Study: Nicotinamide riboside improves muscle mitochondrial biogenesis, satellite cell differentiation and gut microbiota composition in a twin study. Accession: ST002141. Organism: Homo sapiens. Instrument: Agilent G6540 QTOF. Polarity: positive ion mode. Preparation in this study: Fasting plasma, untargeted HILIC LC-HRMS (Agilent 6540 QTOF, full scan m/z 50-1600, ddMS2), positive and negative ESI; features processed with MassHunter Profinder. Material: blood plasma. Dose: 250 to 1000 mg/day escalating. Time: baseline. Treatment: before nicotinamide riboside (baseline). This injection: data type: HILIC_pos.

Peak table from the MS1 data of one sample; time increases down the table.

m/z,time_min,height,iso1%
181.171,12.24,6.6e2,-
410.346,12.24,5.9e2,-
279.158,12.24,5.3e2,-
251.154,12.24,4.9e2,-
210.159,12.24,4.8e2,-
341.131,12.24,3.7e2,-
227.170,12.25,1.5e3,-
372.350,12.25,5.3e2,-
407.336,12.25,4.3e2,-
150.076,12.25,3.8e2,-
226.121,12.26,4.7e2,-
149.023,12.26,4.4e2,-
334.309,12.27,8.4e2,-
169.089,12.27,4.9e2,-
208.170,12.27,4.8e2,-
163.130,12.27,4.0e2,-
196.149,12.27,3.9e2,-
528.424,12.28,5.3e2,-
239.213,12.28,4.5e2,-
172.097,12.28,4.3e2,-
178.123,12.28,4.1e2,-
165.110,12.28,3.8e2,-
213.196,12.29,8.2e2,-
283.177,12.29,5.5e2,-
240.198,12.29,4.9e2,-
167.117,12.29,4.1e2,-
294.253,12.29,4.1e2,-
256.266,12.29,4.0e2,-
230.174,12.30,9.0e2,-
484.380,12.30,3.9e2,-
300.201,12.31,7.1e2,-
288.253,12.31,4.2e2,-
645.497,12.32,5.3e2,-
193.142,12.33,7.8e2,-
354.335,12.33,5.7e2,-
182.984,12.33,4.7e2,-
215.177,12.33,4.2e2,-
542.432,12.33,4.1e2,-
211.168,12.34,6.0e2,-
279.161,12.34,5.8e2,-
422.346,12.35,6.2e2,-
163.133,12.35,3.8e2,-
300.207,12.36,8.1e2,-
440.361,12.36,5.2e2,-
255.207,12.36,4.1e2,-
256.175,12.37,6.2e2,-
208.133,12.37,4.7e2,-
356.077,12.38,4.9e2,-
294.205,12.38,3.7e2,-
672.531,12.39,4.8e2,-
369.347,12.39,4.7e2,-
174.127,12.39,4.5e2,-
272.259,12.39,4.4e2,-
145.985,12.40,1.4e3,-
72.044,12.40,8.5e2,-
352.322,12.40,6.3e2,-
112.041,12.40,6.1e2,-
172.133,12.40,5.8e2,-
169.134,12.40,5.3e2,-
272.229,12.40,4.6e2,-
147.056,12.40,4.2e2,-
155.117,12.43,6.4e2,-
346.132,12.43,4.3e2,-
238.189,12.43,4.0e2,-
305.267,12.43,4.0e2,-
133.103,12.44,3.9e2,-
110.060,12.45,4.6e2,-
169.091,12.45,4.0e2,-
297.241,12.45,3.8e2,-
